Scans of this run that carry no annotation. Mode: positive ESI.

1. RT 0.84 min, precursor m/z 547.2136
188.071 100
365.105 29
205.097 27
146.059 19
189.077 17
366.104 9
170.064 4
144.082 4
147.065 4
159.089 3

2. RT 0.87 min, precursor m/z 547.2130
188.071 100
365.110 23
205.099 20
189.073 13
146.058 12
366.108 5
144.078 4
206.103 3

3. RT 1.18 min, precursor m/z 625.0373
622.029 100
623.032 18
540.005 11
477.989 4
558.017 4

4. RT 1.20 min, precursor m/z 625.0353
622.029 100
623.032 18
540.006 11
477.990 4
558.017 4

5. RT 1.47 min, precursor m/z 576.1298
254.034 100
415.083 82
236.023 42
397.072 36
272.043 33
228.054 30
210.043 28
327.101 24
345.113 23
192.034 20
255.038 17
416.089 16
218.014 14
105.034 14
371.094 11
174.025 9
398.076 8
346.112 8
237.031 7
328.098 6
383.089 6
358.059 6
510.049 6
211.044 4
180.066 4
277.007 4
353.081 4

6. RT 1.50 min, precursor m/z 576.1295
254.034 100
415.080 72
236.023 38
397.068 34
345.112 33
228.056 27
272.043 27
210.043 26
327.099 19
218.012 18
416.084 12
192.035 12
398.075 10
255.037 10
105.034 9
371.094 8
353.087 8
180.063 7
358.059 6
174.024 5
453.030 5
309.092 4
193.036 4
372.096 4
510.058 4
246.065 4
277.000 4
346.116 4

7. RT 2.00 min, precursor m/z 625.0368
622.029 100
623.032 17
540.006 12
477.989 4
558.016 4

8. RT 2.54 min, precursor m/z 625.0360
622.029 100
623.032 17
540.006 11
477.989 5
558.017 4

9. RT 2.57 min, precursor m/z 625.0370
622.029 100
623.032 18
540.006 11
477.990 5
558.017 4

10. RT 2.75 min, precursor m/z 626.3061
623.032 100
624.034 27
541.010 13
622.028 7
478.992 5
542.011 3
559.020 3
540.007 3

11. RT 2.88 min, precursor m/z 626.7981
624.034 100
623.031 59
541.007 13
625.035 12
542.015 9
385.254 8
622.029 7
560.018 5
477.985 5
559.019 5
513.315 4
175.120 4
243.109 4
458.000 4
386.262 4
477.002 4
456.992 3

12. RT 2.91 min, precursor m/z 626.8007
624.034 100
623.033 49
385.255 12
541.004 12
625.037 10
542.010 10
622.027 6
513.310 5
457.989 5
175.120 4
241.079 4
479.986 4
483.180 4
414.973 4
331.957 4
415.976 4
478.992 3
539.997 3
559.018 3
386.261 3
416.976 3

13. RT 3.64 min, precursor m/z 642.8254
302.135 100
155.080 18
303.136 18
205.082 15
70.065 9
528.277 7
629.324 6
156.086 6
241.129 5
640.291 5
269.128 5
399.230 5
401.198 4
492.270 4
231.098 4

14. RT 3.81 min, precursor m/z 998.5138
998.514 100
828.410 74
355.162 59
624.337 56
454.230 56
829.411 39
737.420 31
226.119 25
525.269 22
567.314 16
625.343 16
596.333 15
981.492 13
982.496 13
851.470 12
738.423 11
603.300 11
811.390 11
526.268 10
426.233 9
830.414 9
356.170 8
812.399 7
372.186 7
597.338 7
709.421 7
497.268 7
681.356 6
710.427 6
198.122 6
243.143 5
455.240 5
739.431 5
983.484 5
852.453 5
980.508 5

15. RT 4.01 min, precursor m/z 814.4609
284.125 100
643.330 51
397.208 44
244.131 32
496.278 28
247.129 27
369.212 23
644.333 21
155.081 20
690.363 18
256.130 18
492.262 15
285.128 15
633.818 14
690.866 13
657.318 13
185.161 11
468.282 11
442.727 11
148.061 10
213.161 10
86.097 9
398.209 9
642.343 9
770.407 9
740.395 9
739.900 7
742.406 7
383.190 7
625.312 7
245.133 7
243.135 6
147.077 6
497.278 6
691.364 6
129.104 5

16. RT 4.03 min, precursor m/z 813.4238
284.124 100
397.210 48
643.331 46
369.217 27
644.332 26
244.132 25
496.276 23
247.128 23
285.127 21
155.081 18
256.129 18
398.213 17
657.320 14
739.895 14
770.397 14
442.726 13
492.262 13
634.321 13
213.161 13
690.862 12
633.820 12
185.167 12
691.369 11
625.317 11
468.282 11
129.068 10
385.706 9
492.767 9
645.337 9
148.059 9
690.360 9
634.829 9
383.200 8
370.220 8
658.328 8
360.213 7

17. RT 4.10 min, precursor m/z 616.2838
540.006 100
558.014 44
477.992 31
555.361 27
274.105 26
476.002 26
393.973 22
413.973 20
415.972 17
455.990 16
217.082 16
556.375 12
189.086 12
331.953 11
129.106 11
170.090 10
353.957 9
345.180 8
175.089 8
292.918 8
442.273 8
269.937 7
395.962 7
289.939 7

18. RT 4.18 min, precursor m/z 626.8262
624.032 100
623.029 49
625.038 12
542.009 11
351.203 7
541.003 7
143.121 6
249.124 6
245.128 6
269.150 6
279.139 5
479.994 5
217.134 5
560.027 5
223.141 5
227.107 5
478.990 5
478.000 5
216.124 5
150.092 4
198.117 4
180.104 4
426.252 4
234.133 3
251.136 3
393.971 3
70.067 3
129.103 3

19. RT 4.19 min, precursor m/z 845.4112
183.149 100
845.413 76
415.235 68
211.143 52
188.070 20
205.098 18
318.181 17
416.239 16
184.154 15
743.871 11
743.371 10
484.238 9
159.091 8
268.165 8
212.149 8
70.066 8
814.359 6
686.822 6
744.371 6
729.369 6
687.329 5
355.198 5
129.105 5
546.268 5
600.295 5
729.868 4
687.832 4
638.295 4
206.100 4
319.179 3
342.190 3
677.825 3
734.362 3
833.369 3
836.911 3
627.318 3

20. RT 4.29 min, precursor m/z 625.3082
622.029 100
623.032 25
540.005 14
477.991 6
558.016 5
475.992 3
455.987 3

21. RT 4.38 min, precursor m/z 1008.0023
1008.003 100
415.234 56
211.144 46
183.149 32
212.103 23
325.187 15
416.238 13
905.455 11
318.188 11
309.154 10
535.322 8
184.155 7
507.327 6
725.863 6
950.953 6
212.147 5
845.921 5
951.461 5
951.964 5
546.285 5
808.406 4
845.416 4
942.447 4
455.145 4
762.385 4
86.096 4
205.099 4
536.327 4
394.246 4
791.374 4
748.365 4
952.458 4
185.130 3
341.188 3

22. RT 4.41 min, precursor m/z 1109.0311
415.235 100
212.103 59
1109.032 43
950.955 35
951.459 33
211.143 28
951.958 20
416.238 19
183.149 16
527.248 16
422.240 11
952.463 10
205.097 10
316.147 10
624.297 9
845.402 9
213.106 8
845.915 8
546.276 8
309.157 8
737.381 7
848.905 6
318.176 6
212.148 6
738.387 6
528.250 6
1007.486 5
413.204 5
417.241 5
1006.994 5
229.158 5
188.069 4
342.180 4
1007.985 4
86.099 4
1006.467 4

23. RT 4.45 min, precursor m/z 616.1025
540.003 100
558.018 67
477.987 59
393.971 42
475.997 41
413.980 27
231.125 27
455.991 23
86.098 18
110.072 17

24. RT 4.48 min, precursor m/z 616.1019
219.150 100
120.081 84
247.144 63
227.103 51
217.134 37
326.173 34
540.008 28
245.129 26
351.205 20
204.133 20
374.164 16
461.250 14
450.272 14
460.746 13
549.979 13
338.688 13
316.169 12
199.106 11
318.180 11
141.100 11
121.083 10
445.247 10
220.151 9
476.001 9
393.975 9
558.006 9
477.987 9
298.160 8
248.144 8
169.092 8
412.225 7
415.968 7
496.768 7
570.302 7
471.223 6
473.224 6

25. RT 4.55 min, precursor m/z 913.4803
284.124 100
843.448 60
300.192 51
219.134 45
397.209 43
844.444 37
625.319 26
229.117 22
369.213 22
86.098 22
496.275 21
211.143 21
690.361 20
913.479 20
633.820 19
690.864 18
884.445 18
157.133 18
185.128 18
348.180 17
301.193 17
626.322 16
634.320 16
804.911 15
155.081 15
330.168 15
492.262 14
285.126 13
447.246 12
201.127 12
256.131 12
739.889 12
429.231 12
804.411 11
528.277 11
217.082 10

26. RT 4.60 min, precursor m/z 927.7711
415.236 100
183.150 55
211.144 52
188.072 41
205.096 28
416.239 20
318.180 17
605.259 16
718.336 14
300.191 13
212.105 13
534.221 11
159.093 11
546.270 10
70.067 9
719.348 9
690.354 8
146.060 8
862.373 8
826.354 8
845.915 8
185.131 7
731.293 7
713.283 6
120.079 6
319.183 6
880.384 6
212.142 6
845.393 6
301.195 6
375.209 6
606.263 6
651.305 6
408.196 6
556.290 5
566.294 5

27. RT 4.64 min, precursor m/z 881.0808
188.070 100
415.234 92
183.149 60
205.098 53
211.144 40
718.346 37
605.256 26
881.079 24
256.129 24
212.105 24
416.238 22
141.103 22
534.224 20
169.099 18
690.348 16
185.092 15
318.182 15
189.075 12
719.349 12
159.091 11
647.307 11
70.066 10
350.136 10
146.061 10
167.081 9
720.348 9
129.103 8
403.202 7
857.406 7
606.262 7
513.751 7
385.191 7
516.210 7
314.153 6
375.200 6
437.167 6

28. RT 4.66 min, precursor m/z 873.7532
188.071 100
183.149 71
415.235 64
211.143 45
205.098 38
718.343 37
212.102 32
605.254 28
318.182 27
159.093 23
690.349 20
719.340 19
534.218 19
416.235 17
647.302 14
169.093 14
189.074 12
129.106 11
146.060 11
514.244 11
700.326 11
513.748 11
256.127 10
465.224 10
606.253 10
70.067 9
207.111 9
212.147 8
535.222 8
309.156 7
556.292 7
403.198 7
408.202 7
184.155 7
422.238 7
419.187 6

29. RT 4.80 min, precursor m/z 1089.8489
328.224 100
197.129 34
457.263 28
329.222 24
136.075 24
169.133 23
258.106 13
421.170 11
585.331 11
86.098 9
762.080 8
638.353 7
330.228 7
170.136 7
249.162 7
226.121 6
861.452 6
230.115 6
231.168 6
70.066 6
292.131 6
130.051 6
323.174 6
969.571 6
1055.586 5
1078.584 5
395.266 5
1032.594 5
454.221 5
209.088 5
748.380 5
534.252 5
762.421 5
185.164 5
425.247 5

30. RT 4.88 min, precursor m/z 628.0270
136.076 100
292.130 69
181.097 56
421.171 36
169.133 34
231.171 27
86.098 19
137.081 17
197.127 17
258.111 15
183.151 14
293.134 13
275.102 13
70.065 12
625.037 12
559.331 10
393.240 10
518.221 9
510.798 9
410.248 8
211.145 8
616.374 8
264.134 8
230.113 7
232.170 7
617.285 7
598.821 7
147.042 7
310.212 7
118.082 6
326.169 6
511.307 6
155.082 6
258.079 6
367.243 6
182.103 6

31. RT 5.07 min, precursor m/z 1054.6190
1054.619 100
136.075 82
421.170 78
647.340 72
227.176 72
292.129 71
441.305 48
534.258 39
258.110 36
518.296 36
648.342 32
390.238 31
211.145 30
199.180 28
231.169 26
181.097 24
731.455 24
405.216 23
183.149 22
619.348 22
197.130 22
86.096 22
939.038 22
226.120 21
843.466 21
169.134 20
939.539 19
310.214 19
956.547 19
730.952 19
324.228 19
428.214 18
407.269 18
293.129 16
995.573 16
649.343 15

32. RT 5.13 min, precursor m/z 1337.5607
798.911 100
799.411 89
730.955 89
1151.690 70
441.309 66
693.845 66
731.453 63
1152.696 46
231.171 45
806.907 45
799.911 45
694.342 41
807.406 41
1094.669 41
1095.680 35
211.144 33
731.962 29
197.129 29
183.148 29
701.838 29
898.549 26
526.271 25
702.343 24
615.872 24
672.414 23
1135.571 23
800.410 22
442.309 22
807.904 21
292.130 21
1024.506 21
672.919 20
795.474 20
694.844 20
120.080 20
395.230 19

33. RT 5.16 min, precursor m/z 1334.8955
798.910 100
799.411 82
730.954 62
731.453 54
693.840 52
799.911 46
1151.698 45
441.307 43
694.341 43
1152.698 38
1094.672 33
731.953 28
1135.575 26
1135.075 25
694.849 23
231.170 23
800.409 20
673.335 20
211.143 19
354.214 19
1136.077 18
1264.776 18
226.118 17
1024.500 17
526.269 16
1136.579 16
395.227 15
197.129 15
86.098 14
169.133 14
1061.547 14
199.180 13
672.415 13
1095.681 13
1114.857 13
421.173 13

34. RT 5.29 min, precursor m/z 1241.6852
1151.695 100
441.308 98
730.955 82
1131.072 79
864.448 78
649.324 73
864.951 71
807.909 70
921.496 68
1131.571 62
920.992 61
731.455 59
734.379 59
734.876 57
779.398 54
808.411 53
649.822 52
1132.078 50
1152.697 49
1094.674 48
1241.686 47
865.453 42
722.855 40
211.145 40
421.173 40
1046.523 36
261.124 35
233.128 34
136.076 34
921.994 32
731.956 32
1095.678 32
808.912 31
268.166 31
231.170 31
613.804 31

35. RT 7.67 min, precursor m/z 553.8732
133.085 100
177.112 91
89.060 47
333.192 42
289.163 36
102.067 21
210.118 20
144.080 19

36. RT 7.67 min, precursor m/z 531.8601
133.086 100
89.060 64
177.111 54
289.167 22

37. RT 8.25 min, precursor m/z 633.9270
133.086 100
177.112 61
166.091 34
89.060 31
144.082 28

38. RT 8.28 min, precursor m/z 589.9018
587.550 100
133.086 56
184.074 44
144.077 30
89.060 26
166.092 21
177.115 16
221.139 16
377.214 15
523.275 15

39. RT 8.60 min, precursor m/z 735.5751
184.073 100
379.282 90
380.281 17
381.273 11
382.270 6

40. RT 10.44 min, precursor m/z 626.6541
623.033 100
624.033 75
541.007 17
625.036 10
542.010 9
622.029 7
478.986 7
559.018 6
476.001 5
540.009 5
456.994 5
477.991 5
476.992 4
560.023 4
393.974 4
455.980 4
331.954 4
365.109 4
290.932 3
284.818 3

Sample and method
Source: Bos taurus (cow) with fermenting bacteria
MS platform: maXis
Preparation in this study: Ethanol-water extraction (FoodOmics protocol); C18 reverse-phase UHPLC, Bruker maXis Impact HD, ESI positive, MS and MS/MS; sulfadimethoxine internal standard.
Extract: ethanol-water (19:1)
Method: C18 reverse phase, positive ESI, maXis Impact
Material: milk with yogurt culture
Brand: homemade (Horizon milk + Oikos yogurt)
Study: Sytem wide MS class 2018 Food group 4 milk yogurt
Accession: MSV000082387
